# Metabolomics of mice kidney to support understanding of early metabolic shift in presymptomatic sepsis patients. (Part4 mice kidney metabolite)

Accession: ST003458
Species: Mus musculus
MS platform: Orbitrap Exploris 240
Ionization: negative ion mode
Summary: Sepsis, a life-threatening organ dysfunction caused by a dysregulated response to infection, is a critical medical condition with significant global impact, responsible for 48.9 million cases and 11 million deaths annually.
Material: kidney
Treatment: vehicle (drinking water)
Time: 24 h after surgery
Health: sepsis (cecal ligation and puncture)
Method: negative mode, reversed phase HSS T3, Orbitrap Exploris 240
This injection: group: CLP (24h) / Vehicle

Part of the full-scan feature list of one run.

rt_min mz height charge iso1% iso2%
6.02 334.003 7.7e4 - - -
6.02 471.208 7.3e4 - - -
6.02 947.508 7.2e4 1 51 -
6.02 151.040 7.0e4 - - -
6.02 393.191 6.6e4 - - -
6.03 300.193 4.5e5 1 11 -
6.03 414.186 2.1e5 1 16 -
6.03 651.782 1.4e5 2 57 -
6.03 332.126 1.2e5 - - -
6.03 288.157 1.1e5 - - -
6.03 706.390 1.1e5 1 34 -
6.03 628.829 9.9e4 2 86 -
6.03 323.074 7.3e4 - - -
6.03 336.170 7.2e4 - - -
6.04 371.230 2.7e5 1 21 -
6.04 319.984 1.6e5 - - -
6.04 264.957 1.2e5 - - -
6.04 309.955 9.6e4 - - -
6.04 315.167 8.7e4 - - -
6.04 254.928 8.4e4 - - -
6.04 308.138 6.8e4 - - -
6.04 343.198 6.8e4 - - -
6.06 319.097 2.6e5 - - -
6.06 601.311 1.7e5 1 37 -
6.06 350.172 1.5e5 - - -
6.06 321.985 1.4e5 - - -
6.06 332.014 1.2e5 - - -
6.06 373.173 1.1e5 - - -
6.06 274.986 1.1e5 - - -
6.06 308.125 1.0e5 - - -
6.06 408.077 9.6e4 - - -
6.06 330.168 9.1e4 - - -
6.06 240.136 7.9e4 - - -
6.06 423.152 7.3e4 - - -
6.06 449.252 7.2e4 - - -
6.07 350.021 2.5e5 - - -
6.07 339.992 2.0e5 - - -
6.07 407.144 1.7e5 - - -
6.07 347.089 1.5e5 - - -
6.07 430.231 1.3e5 - - -
6.07 318.167 1.2e5 - - -
6.07 375.968 1.2e5 - - -
6.07 438.073 1.2e5 - - -
6.07 351.028 1.2e5 - - -
6.07 448.137 1.1e5 - - -
6.07 199.109 1.1e5 - - -
6.07 545.262 1.1e5 - - -
6.07 817.434 1.0e5 - - -
6.07 370.121 9.6e4 - - -
6.07 338.149 9.4e4 - - -
6.07 641.326 7.7e4 - - -
6.07 377.965 7.0e4 - - -
6.08 365.096 2.8e5 - - -
6.08 584.758 2.7e5 2 71 -
6.08 171.012 1.9e5 - - -
6.08 422.192 1.0e5 - - -
6.08 473.187 9.2e4 - - -
6.09 212.002 4.3e5 1 9 -
6.09 334.144 2.4e5 1 16 -
6.09 238.075 2.3e5 - - -
6.09 392.107 1.8e5 - - -
6.09 329.031 1.1e5 - - -
6.09 378.039 8.3e4 - - -
6.09 395.170 8.1e4 - - -
6.09 359.193 8.0e4 - - -
6.09 344.183 7.9e4 - - -
6.10 202.108 3.6e5 - - -
6.10 302.172 3.2e5 - - -
6.10 445.054 1.9e5 - - -
6.10 428.252 1.2e5 - - -
6.10 272.161 1.2e5 - - -
6.10 318.149 1.2e5 - - -
6.10 602.262 1.1e5 - - -
6.10 316.188 1.1e5 - - -
6.10 375.171 1.1e5 - - -
6.10 416.165 1.0e5 - - -
6.10 770.417 8.2e4 - - -
6.11 366.180 2.4e5 - - -
6.11 455.068 2.3e5 - - -
6.11 393.199 2.2e5 - - -
6.11 465.097 2.1e5 - - -
6.11 269.067 1.6e5 - - -
6.11 475.126 1.5e5 - - -
6.11 387.188 1.4e5 - - -
6.11 413.126 1.1e5 - - -
6.11 398.189 8.5e4 - - -
6.11 368.177 8.3e4 - - -
6.11 684.331 8.1e4 - - -
6.12 558.236 3.0e5 - - -
6.12 354.020 2.9e5 - - -
6.12 560.367 2.4e5 - - -
6.12 357.250 2.2e5 - - -
6.12 548.207 2.0e5 - - -
6.12 329.081 1.9e5 - - -
6.12 204.030 1.8e5 - - -
6.12 356.017 1.7e5 - - -
6.12 355.028 1.7e5 - - -
6.12 319.052 1.5e5 - - -
6.12 343.149 1.5e5 - - -
6.12 297.143 1.2e5 - - -
6.12 674.341 1.1e5 2 79 -
6.12 431.288 1.1e5 - - -
6.12 328.073 1.0e5 - - -
6.12 331.081 7.2e4 - - -
6.12 357.025 7.1e4 - - -
6.13 406.050 2.9e5 - - -
6.13 491.291 2.9e5 - - -
6.13 320.162 2.3e5 - - -
6.13 396.021 1.6e5 - - -
6.13 518.320 1.3e5 1 27 -
6.13 619.368 1.2e5 - - -
6.13 329.183 1.2e5 - - -
6.13 599.316 1.1e5 - - -
6.13 258.146 1.0e5 - - -
6.13 366.015 9.8e4 - - -
6.13 852.941 8.7e4 - - -
6.14 402.149 4.7e5 1 19 -
6.14 274.120 2.7e5 - - -
6.14 408.178 1.9e5 1 33 -
6.14 375.119 1.7e5 - - -
6.14 394.198 1.6e5 - - -
6.14 351.152 1.1e5 - - -
6.14 358.198 1.1e5 - - -
6.14 287.010 1.0e5 - - -
6.14 638.825 9.4e4 - - -
6.14 390.171 8.7e4 - - -
6.14 276.981 6.8e4 - - -
6.15 875.420 5.3e5 2 103 -
6.15 418.256 5.1e5 1 22 -
6.15 227.140 4.4e5 - - -
6.15 348.005 3.0e5 - - -
6.15 286.177 2.3e5 1 16 -
6.15 414.185 1.8e5 - - -
6.15 302.086 1.6e5 - - -
6.15 271.070 1.5e5 - - -
6.15 507.096 1.4e5 - - -
6.15 600.319 1.4e5 - - -
6.15 350.172 1.4e5 - - -
6.15 245.114 1.3e5 - - -
6.15 472.278 1.2e5 - - -
6.15 629.315 1.2e5 - - -
6.15 364.188 1.1e5 - - -
6.15 489.293 8.3e4 - - -
6.15 774.353 8.0e4 - - -
6.17 349.013 3.2e5 - - -
6.17 187.061 2.8e5 - - -
6.17 875.863 2.1e5 2 64 -
6.17 385.257 2.1e5 - - -
6.17 525.766 2.1e5 2 66 -
6.17 378.167 1.7e5 1 25 -
6.17 832.347 1.7e5 - - -
6.17 530.356 1.6e5 - - -
6.17 642.322 1.6e5 - - -
6.17 485.224 1.5e5 1 28 -
6.17 407.207 1.1e5 - - -
6.17 394.162 1.0e5 - - -
6.17 112.989 9.5e4 - - -
6.17 338.984 9.2e4 - - -
6.17 464.165 9.1e4 - - -
6.17 370.084 9.0e4 - - -
6.17 407.143 8.8e4 - - -
6.17 471.207 6.7e4 - - -
6.18 575.305 4.2e5 - - -
6.18 346.209 3.8e5 - - -
6.18 300.204 2.6e5 - - -
6.18 403.183 2.5e5 - - -
6.18 552.782 2.2e5 2 57 -
6.18 318.167 2.2e5 - - -
6.18 366.214 2.1e5 - - -
6.18 669.337 1.8e5 - - -
6.18 324.133 1.5e5 - - -
6.18 451.169 1.4e5 - - -
6.18 372.214 1.3e5 - - -
6.18 598.240 1.2e5 - - -
6.18 432.160 1.1e5 - - -
6.18 162.023 8.1e4 - - -
6.18 128.035 7.5e4 - - -
6.18 322.141 7.0e4 - - -
6.19 509.213 4.9e5 - - -
6.19 859.407 2.4e5 2 121 -
6.19 587.230 1.8e5 - - -
6.19 380.146 1.8e5 - - -
6.19 427.220 1.4e5 - - -
6.19 142.051 1.4e5 - - -
6.19 148.044 1.1e5 - - -
6.19 233.103 1.0e5 - - -
6.19 519.243 9.4e4 - - -
6.19 354.144 6.9e4 - - -
6.20 380.031 4.0e5 - - -
6.20 365.044 2.3e5 - - -
6.20 370.002 1.9e5 - - -
6.20 536.233 1.7e5 - - -
6.20 359.193 1.6e5 - - -
6.20 355.015 1.6e5 - - -
6.20 511.210 1.4e5 1 26 -
6.20 335.034 1.3e5 - - -
6.20 356.004 1.2e5 - - -
6.20 471.226 1.2e5 - - -
6.20 473.229 1.1e5 - - -
6.20 359.973 1.0e5 - - -
6.20 441.210 9.7e4 - - -
6.20 554.283 9.3e4 - - -
6.20 173.082 9.3e4 - - -
6.20 551.245 8.7e4 - - -
6.20 774.857 8.4e4 - - -
6.20 325.005 8.1e4 - - -
6.20 303.096 8.0e4 - - -
6.20 390.992 7.8e4 - - -
6.21 221.093 5.2e5 - - -
6.21 364.036 4.9e5 - - -
6.21 399.189 4.8e5 - - -
6.21 354.007 3.7e5 - - -
6.21 212.093 3.0e5 - - -
6.21 416.165 2.2e5 - - -
6.21 259.130 2.0e5 - - -
6.21 338.149 1.8e5 - - -
6.21 538.289 1.7e5 - - -
6.21 389.984 1.7e5 - - -
6.21 432.235 1.6e5 - - -
6.21 333.107 1.6e5 - - -
6.21 331.103 1.6e5 - - -
6.21 730.359 1.6e5 2 65 -
6.21 319.984 1.6e5 - - -
6.21 274.986 1.4e5 - - -
6.21 220.065 1.3e5 - - -
6.21 568.299 1.3e5 - - -
6.21 391.981 1.0e5 - - -
6.21 733.388 8.7e4 2 76 -
6.21 367.044 8.7e4 - - -
6.21 500.235 7.3e4 - - -
6.21 340.146 7.0e4 - - -
6.21 328.116 6.8e4 - - -
6.22 392.183 3.3e5 - - -
6.22 770.851 2.4e5 2 87 -
6.22 798.917 2.3e5 2 87 -
6.22 470.226 2.2e5 - - -
6.22 99.045 2.1e5 - - -
6.22 388.173 1.7e5 - - -
6.22 360.178 1.5e5 - - -
6.22 641.400 1.2e5 - - -
6.22 351.143 1.2e5 - - -
6.22 386.154 1.2e5 - - -
6.22 371.230 1.2e5 - - -
6.22 436.197 1.1e5 1 35 -
6.22 514.214 1.1e5 - - -
6.22 653.355 8.0e4 - - -
6.22 445.231 7.8e4 - - -
6.23 158.082 4.8e5 - - -
6.23 308.099 3.3e5 - - -
6.23 517.288 2.8e5 - - -
6.23 582.362 2.5e5 - - -
6.23 656.299 1.7e5 2 63 -
6.23 429.160 1.2e5 - - -
6.23 712.437 1.0e5 - - -
6.23 422.092 9.2e4 - - -
6.23 274.076 8.1e4 - - -
6.23 336.157 6.6e4 - - -
6.24 450.221 3.2e5 - - -
6.24 242.049 2.9e5 - - -
6.24 302.172 2.9e5 1 15 -
6.24 387.225 2.8e5 - - -
6.24 288.157 2.1e5 - - -
6.24 433.230 1.8e5 - - -
6.24 446.208 1.4e5 - - -
6.24 125.873 1.2e5 - - -
6.24 373.209 1.2e5 - - -
6.24 215.869 1.1e5 - - -
6.24 227.894 1.1e5 - - -
6.24 231.087 9.6e4 - - -
6.24 450.149 9.6e4 - - -
6.24 574.304 8.1e4 - - -
6.24 827.500 8.0e4 - - -
6.25 322.118 3.3e5 1 11 30
6.25 400.134 3.2e5 - - -
6.25 406.050 2.9e5 1 19 -
6.25 330.167 2.5e5 1 14 -
6.25 600.300 2.3e5 1 28 -
6.25 396.022 1.8e5 - - -
6.25 498.341 1.7e5 - - -
6.25 382.175 1.6e5 - - -
6.25 387.189 1.6e5 - - -
6.25 375.121 1.6e5 - - -
6.25 460.191 1.6e5 - - -
6.25 254.115 1.4e5 - - -
6.25 444.196 1.4e5 - - -
6.25 312.193 1.3e5 - - -
6.25 432.192 1.3e5 - - -
6.25 436.134 1.2e5 - - -
6.25 349.136 7.8e4 - - -
6.25 389.147 6.8e4 - - -
6.25 487.202 6.6e4 - - -
6.26 452.200 3.9e5 - - -
6.26 389.204 3.8e5 - - -
6.26 220.065 1.9e5 - - -
6.26 448.187 1.3e5 - - -
6.26 366.180 1.2e5 - - -
6.26 332.183 1.1e5 - - -
6.26 435.210 1.1e5 - - -
6.26 605.258 1.0e5 - - -
6.26 612.783 1.0e5 - - -
6.26 315.096 9.5e4 - - -
6.26 392.031 9.2e4 - - -
6.26 364.152 8.5e4 - - -
6.26 308.138 8.3e4 - - -
6.26 275.104 8.3e4 - - -
6.26 127.870 6.8e4 - - -
6.26 347.033 6.6e4 - - -
6.27 759.890 2.0e5 2 83 -
6.27 488.273 1.4e5 - - -
6.27 518.247 8.6e4 - - -
6.27 785.418 8.2e4 - - -
6.27 393.177 7.1e4 - - -
6.29 261.088 5.1e5 - - -
6.29 827.399 2.8e5 2 96 -
6.29 429.236 1.6e5 - - -
6.29 200.093 1.4e5 - - -
6.29 471.207 1.3e5 - - -
6.29 777.860 1.2e5 2 99 -
6.29 705.854 8.0e4 - - -
6.29 289.973 7.9e4 - - -
6.30 214.108 4.2e5 - - -
6.30 372.214 1.9e5 - - -
6.30 358.198 1.7e5 - - -
6.30 346.162 1.4e5 - - -
6.30 500.309 1.3e5 - - -
6.30 575.277 1.2e5 - - -
6.30 311.943 1.1e5 - - -
6.30 393.191 1.0e5 - - -
6.30 722.911 1.0e5 - - -
6.30 473.186 9.6e4 - - -
6.30 414.184 8.7e4 - - -
6.30 387.138 8.5e4 - - -
6.30 444.160 6.8e4 - - -
6.31 300.193 2.6e5 1 17 -
6.31 330.203 2.5e5 - - -
6.31 344.219 1.8e5 - - -
6.31 503.309 1.5e5 - - -
6.31 657.358 1.4e5 - - -
6.31 686.348 1.2e5 - - -
6.31 795.921 9.1e4 - - -
6.31 355.100 7.7e4 - - -
6.31 303.005 7.6e4 - - -
6.31 331.104 7.3e4 - - -
6.31 395.170 6.7e4 - - -
6.32 487.163 3.2e5 - - -
6.32 407.193 2.2e5 - - -
6.32 356.017 2.1e5 - - -
6.32 692.293 2.1e5 - - -
6.32 530.356 1.9e5 - - -
6.32 74.025 1.6e5 - - -
6.32 357.025 1.5e5 - - -
6.32 403.220 1.5e5 - - -
6.32 346.198 1.2e5 - - -
6.32 318.044 1.1e5 - - -
6.32 546.212 7.6e4 - - -
6.33 343.148 5.0e5 1 10 -
6.33 297.143 3.9e5 - - -
6.33 354.020 3.8e5 - - -
6.33 608.367 3.7e5 - - -
6.33 319.052 3.1e5 1 16 27
6.33 370.084 2.9e5 1 17 66
6.33 230.153 2.6e5 - - -
6.33 316.151 2.6e5 - - -
6.33 512.230 2.6e5 - - -
6.33 328.073 2.5e5 - - -
6.33 513.237 2.3e5 - - -
6.33 118.993 2.2e5 - - -
6.33 220.065 2.1e5 - - -
6.33 185.166 2.0e5 - - -
6.33 125.024 2.0e5 - - -
6.33 355.028 1.8e5 - - -
6.33 523.314 1.7e5 - - -
6.33 515.239 1.7e5 1 22 -
6.33 345.125 1.5e5 - - -
6.33 365.131 1.5e5 - - -
6.33 689.400 1.4e5 - - -
6.33 556.240 1.4e5 - - -
6.33 397.068 1.3e5 - - -
6.33 265.133 1.3e5 - - -
6.33 357.251 1.3e5 - - -
6.33 475.011 1.2e5 - - -
6.33 358.084 1.1e5 - - -
6.33 428.216 1.1e5 - - -
6.33 529.300 1.0e5 - - -
6.33 387.056 9.5e4 - - -
6.33 314.133 9.1e4 - - -
6.33 333.076 6.9e4 - - -
6.34 596.305 2.3e5 - - -
6.34 492.197 1.9e5 - - -
6.34 314.208 1.5e5 - - -
6.34 480.207 1.1e5 - - -
6.34 442.066 9.4e4 - - -
6.34 362.054 7.3e4 - - -
6.34 474.257 7.2e4 - - -
6.34 267.081 7.2e4 - - -
6.35 560.367 1.8e5 - - -
6.35 834.405 1.5e5 2 85 -
6.35 687.311 1.4e5 2 89 -
6.35 863.370 1.1e5 - - -
6.35 588.249 1.1e5 - - -
